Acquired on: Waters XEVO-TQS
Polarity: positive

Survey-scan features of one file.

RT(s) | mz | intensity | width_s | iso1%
548 | 573.367 | 4.4e7 | 24 | -
548 | 99.804 | 4.3e7 | 29 | -
548 | 820.674 | 4.2e7 | 18 | -
548 | 820.162 | 4.2e7 | 22 | -
548 | 543.661 | 4.2e7 | 22 | -
548 | 627.913 | 4.2e7 | 20 | -
548 | 499.422 | 4.2e7 | 27 | -
548 | 655.442 | 4.2e7 | 20 | -
548 | 805.118 | 4.1e7 | 24 | -
548 | 543.213 | 4.0e7 | 24 | -
548 | 655.826 | 4.0e7 | 20 | -
548 | 584.251 | 3.9e7 | 18 | -
548 | 499.614 | 3.9e7 | 18 | -
548 | 761.457 | 3.9e7 | 27 | -
548 | 99.676 | 3.9e7 | 12 | -
548 | 805.502 | 3.8e7 | 27 | -
548 | 788.153 | 3.8e7 | 27 | -
548 | 551.280 | 3.8e7 | 18 | -
548 | 804.862 | 3.8e7 | 16 | -
548 | 760.817 | 3.8e7 | 16 | -
548 | 716.772 | 3.8e7 | 22 | -
548 | 543.917 | 3.8e7 | 10 | -
548 | 761.522 | 3.8e7 | 24 | -
548 | 584.443 | 3.8e7 | 18 | -
548 | 573.752 | 3.7e7 | 14 | -
548 | 657.618 | 3.7e7 | 18 | -
548 | 543.085 | 3.7e7 | 18 | -
548 | 717.156 | 3.7e7 | 20 | -
548 | 717.093 | 3.6e7 | 16 | -
548 | 788.089 | 3.6e7 | 24 | -
548 | 820.034 | 3.6e7 | 18 | -
548 | 717.285 | 3.6e7 | 12 | -
548 | 805.566 | 3.4e7 | 22 | -
548 | 551.728 | 3.3e7 | 16 | -
548 | 520.933 | 3.3e7 | 12 | -
548 | 521.830 | 3.3e7 | 12 | -
548 | 717.413 | 3.2e7 | 10 | -
550 | 543.469 | 5.6e7 | 98 | -
550 | 521.510 | 5.6e7 | 98 | -
550 | 521.381 | 5.5e7 | 88 | -
550 | 521.445 | 5.3e7 | 88 | -
550 | 521.318 | 5.3e7 | 98 | -
550 | 543.533 | 4.8e7 | 27 | -
550 | 820.226 | 4.6e7 | 27 | -
550 | 521.638 | 4.4e7 | 27 | -
550 | 521.189 | 4.4e7 | 29 | -
550 | 849.290 | 4.2e7 | 27 | -
550 | 363.432 | 4.0e7 | 22 | -
550 | 520.997 | 4.0e7 | 20 | -
550 | 759.921 | 3.9e7 | 20 | -
550 | 521.766 | 3.9e7 | 22 | -
550 | 543.789 | 3.8e7 | 20 | -
550 | 612.100 | 3.6e7 | 16 | -
550 | 543.021 | 3.6e7 | 20 | -
550 | 543.853 | 3.5e7 | 18 | -
550 | 849.610 | 3.4e7 | 24 | -
550 | 848.906 | 3.2e7 | 18 | -
552 | 700.384 | 5.3e7 | 31 | -
552 | 700.191 | 4.9e7 | 31 | -
552 | 700.576 | 4.7e7 | 29 | -
552 | 700.319 | 4.6e7 | 31 | -
552 | 848.010 | 4.4e7 | 27 | -
552 | 612.356 | 3.6e7 | 18 | -
552 | 832.198 | 3.5e7 | 14 | -
554 | 146.169 | 1.1e8 | 14 | -
554 | 146.361 | 1.1e8 | 16 | -
554 | 146.105 | 1.1e8 | 18 | -
554 | 146.233 | 9.0e7 | 14 | -
554 | 146.297 | 7.0e7 | 16 | -
554 | 147.962 | 6.9e7 | 14 | -
554 | 147.898 | 6.8e7 | 6 | -
554 | 147.706 | 6.5e7 | 14 | -
554 | 148.090 | 6.2e7 | 14 | -
554 | 148.026 | 5.9e7 | 14 | -
554 | 147.514 | 5.8e7 | 14 | -
554 | 612.036 | 3.4e7 | 16 | -
556 | 172.296 | 9.8e7 | 8 | -
556 | 171.464 | 8.7e7 | 8 | -
556 | 173.833 | 6.7e7 | 8 | -
556 | 173.897 | 6.6e7 | 8 | -
556 | 173.769 | 6.5e7 | 8 | -
556 | 174.025 | 6.4e7 | 8 | -
556 | 174.089 | 6.4e7 | 8 | -
556 | 173.961 | 6.3e7 | 8 | -
556 | 173.577 | 6.1e7 | 8 | -
556 | 174.153 | 6.1e7 | 8 | -
556 | 172.360 | 5.8e7 | 8 | -
556 | 173.641 | 5.7e7 | 8 | -
556 | 174.217 | 5.6e7 | 8 | -
556 | 173.705 | 5.5e7 | 8 | -
556 | 173.513 | 5.2e7 | 8 | -
556 | 700.127 | 5.0e7 | 31 | -
556 | 174.281 | 4.8e7 | 8 | -
556 | 700.063 | 4.7e7 | 29 | -
556 | 699.999 | 4.7e7 | 29 | -
556 | 423.873 | 4.3e7 | 8 | -
556 | 424.001 | 4.2e7 | 8 | -
556 | 421.760 | 4.1e7 | 8 | -
556 | 423.809 | 4.0e7 | 8 | -
556 | 423.745 | 4.0e7 | 8 | -
556 | 421.952 | 3.8e7 | 8 | -
556 | 423.681 | 3.8e7 | 8 | -
556 | 423.553 | 3.7e7 | 8 | -
556 | 421.696 | 3.7e7 | 8 | -
556 | 423.937 | 3.6e7 | 8 | -
556 | 423.617 | 3.6e7 | 8 | -
556 | 424.065 | 3.6e7 | 8 | -
556 | 421.824 | 3.6e7 | 8 | -
556 | 423.489 | 3.5e7 | 8 | -
556 | 421.632 | 3.4e7 | 8 | -
556 | 422.016 | 3.3e7 | 10 | -
558 | 697.823 | 5.5e7 | 6 | -
558 | 699.423 | 5.5e7 | 6 | -
558 | 697.759 | 5.4e7 | 6 | -
558 | 699.679 | 5.1e7 | 6 | -
558 | 697.951 | 5.0e7 | 6 | -
558 | 699.615 | 5.0e7 | 6 | -
558 | 699.551 | 4.8e7 | 6 | -
558 | 699.487 | 4.8e7 | 6 | -
558 | 697.631 | 4.7e7 | 6 | -
558 | 697.887 | 4.7e7 | 6 | -
558 | 699.935 | 4.7e7 | 18 | -
558 | 697.695 | 4.6e7 | 6 | -
558 | 699.743 | 4.5e7 | 6 | -
558 | 697.375 | 4.4e7 | 6 | -
558 | 698.079 | 4.0e7 | 6 | -
560 | 265.978 | 3.3e7 | 8 | -
560 | 266.042 | 3.3e7 | 8 | -
560 | 265.786 | 3.2e7 | 8 | -
560 | 265.658 | 3.1e7 | 8 | -
560 | 265.914 | 3.1e7 | 8 | -
560 | 265.722 | 3.1e7 | 8 | -
560 | 265.850 | 3.0e7 | 8 | -
560 | 265.594 | 3.0e7 | 8 | -
560 | 266.107 | 2.9e7 | 10 | -
560 | 268.028 | 2.8e7 | 10 | -
560 | 265.466 | 2.6e7 | 10 | -
560 | 265.530 | 2.4e7 | 10 | -
562 | 166.725 | 1.1e8 | 8 | -
562 | 126.253 | 1.1e8 | 8 | -
562 | 167.173 | 1.0e8 | 8 | -
562 | 166.661 | 1.0e8 | 8 | -
562 | 166.789 | 1.0e8 | 8 | -
562 | 125.612 | 1.0e8 | 8 | -
562 | 166.533 | 8.1e7 | 8 | -
562 | 267.707 | 3.2e7 | 8 | -
562 | 267.643 | 3.1e7 | 8 | -
562 | 267.899 | 3.0e7 | 10 | -
562 | 267.579 | 2.9e7 | 8 | -
562 | 267.963 | 2.6e7 | 8 | -
562 | 267.515 | 2.5e7 | 10 | -
562 | 267.835 | 2.4e7 | 10 | -
562 | 267.387 | 2.3e7 | 6 | -
562 | 268.091 | 2.3e7 | 10 | -
562 | 268.156 | 2.1e7 | 8 | -
562 | 268.220 | 1.7e7 | 8 | -
564 | 182.862 | 4.9e7 | 8 | -
564 | 183.054 | 4.7e7 | 12 | -
564 | 183.118 | 4.5e7 | 8 | -
564 | 141.686 | 4.2e7 | 8 | -
564 | 182.606 | 3.9e7 | 8 | -
564 | 183.311 | 2.9e7 | 12 | -
564 | 154.814 | 1.8e7 | 6 | -
564 | 154.878 | 1.7e7 | 10 | -
564 | 114.085 | 1.7e7 | 6 | -
564 | 113.893 | 1.7e7 | 6 | -
564 | 113.957 | 1.7e7 | 6 | -
564 | 114.021 | 1.7e7 | 6 | -
564 | 113.765 | 1.6e7 | 6 | -
564 | 114.149 | 1.6e7 | 6 | -
564 | 113.829 | 1.5e7 | 6 | -
564 | 113.701 | 1.5e7 | 6 | -
564 | 144.312 | 1.4e7 | 6 | -
564 | 113.637 | 1.2e7 | 6 | -
570 | 235.819 | 3.0e7 | 8 | -
570 | 235.883 | 2.7e7 | 8 | -
570 | 233.706 | 2.6e7 | 10 | -
570 | 233.642 | 2.5e7 | 8 | -
570 | 237.932 | 5.9e6 | 8 | -
570 | 177.739 | 5.2e6 | 10 | -
570 | 221.027 | 3.7e6 | 10 | -
570 | 194.389 | 3.1e6 | 16 | -
570 | 221.668 | 2.9e6 | 12 | -
572 | 224.293 | 4.0e6 | 29 | -
572 | 193.876 | 3.8e6 | 22 | -
572 | 223.653 | 3.5e6 | 24 | -
572 | 226.918 | 3.2e6 | 10 | -
572 | 222.756 | 2.0e6 | 16 | -
574 | 178.444 | 2.4e6 | 8 | -
574 | 148.987 | 2.0e6 | 16 | -
576 | 112.228 | 6.9e6 | 20 | -
576 | 111.780 | 6.8e6 | 14 | -
576 | 111.908 | 6.6e6 | 8 | -
576 | 112.164 | 5.9e6 | 20 | -
576 | 193.941 | 3.7e6 | 14 | -
576 | 112.420 | 2.5e6 | 14 | -
576 | 133.873 | 1.9e6 | 18 | -
578 | 111.139 | 1.0e7 | 16 | -
578 | 292.936 | 3.1e6 | 10 | -
578 | 117.607 | 2.4e6 | 10 | -
578 | 69.896 | 2.2e6 | 12 | -
580 | 131.184 | 4.7e7 | 6 | -
580 | 130.928 | 4.5e7 | 12 | -
580 | 131.120 | 4.4e7 | 6 | -
580 | 130.800 | 4.3e7 | 10 | -
580 | 130.864 | 4.1e7 | 12 | -
580 | 131.056 | 4.0e7 | 12 | -
580 | 130.992 | 4.0e7 | 12 | -
580 | 130.736 | 4.0e7 | 12 | -
580 | 131.248 | 4.0e7 | 6 | -
580 | 130.672 | 3.3e7 | 12 | -
580 | 131.376 | 3.1e7 | 6 | -
580 | 130.608 | 3.0e7 | 12 | -
580 | 189.138 | 5.9e6 | 24 | -
580 | 70.089 | 2.7e6 | 16 | -
580 | 69.704 | 1.9e6 | 14 | -
582 | 125.740 | 8.2e6 | 12 | -
582 | 125.805 | 7.3e6 | 14 | -
582 | 125.869 | 7.3e6 | 14 | -
582 | 127.918 | 5.9e6 | 20 | -
582 | 125.997 | 5.1e6 | 18 | -
582 | 125.676 | 5.0e6 | 16 | -
582 | 128.046 | 4.8e6 | 10 | -
582 | 122.026 | 3.3e6 | 16 | -
582 | 126.381 | 2.7e6 | 12 | -
582 | 98.844 | 2.5e6 | 14 | -
582 | 109.026 | 2.4e6 | 16 | -
582 | 128.878 | 2.3e6 | 16 | -
584 | 113.061 | 6.0e6 | 12 | -
584 | 112.100 | 6.0e6 | 16 | -
584 | 126.061 | 6.0e6 | 16 | -
584 | 127.790 | 5.3e6 | 12 | -
584 | 96.986 | 4.6e6 | 16 | -
584 | 170.823 | 4.0e6 | 20 | -
584 | 96.730 | 3.7e6 | 12 | -
584 | 96.922 | 3.2e6 | 10 | -
584 | 140.085 | 3.0e6 | 10 | -
584 | 69.768 | 3.0e6 | 14 | -
584 | 155.134 | 2.3e6 | 18 | -
584 | 98.203 | 2.3e6 | 10 | -
584 | 142.135 | 2.3e6 | 10 | -
586 | 111.011 | 1.3e7 | 12 | -
586 | 126.125 | 5.8e6 | 16 | -
586 | 112.292 | 4.2e6 | 20 | -
586 | 98.139 | 3.2e6 | 16 | -
586 | 292.808 | 2.5e6 | 18 | -
586 | 112.548 | 2.5e6 | 20 | -
586 | 108.962 | 2.3e6 | 16 | -
588 | 128.302 | 7.6e6 | 14 | -
588 | 128.110 | 6.0e6 | 14 | -
588 | 127.854 | 5.7e6 | 16 | -
588 | 128.174 | 5.4e6 | 16 | -
588 | 126.253 | 5.3e6 | 20 | -
588 | 127.598 | 4.8e6 | 14 | -
588 | 128.430 | 3.2e6 | 14 | -
588 | 127.085 | 2.6e6 | 10 | -
590 | 97.050 | 2.7e6 | 14 | -
590 | 139.189 | 2.6e6 | 12 | -
590 | 128.494 | 1.9e6 | 18 | -
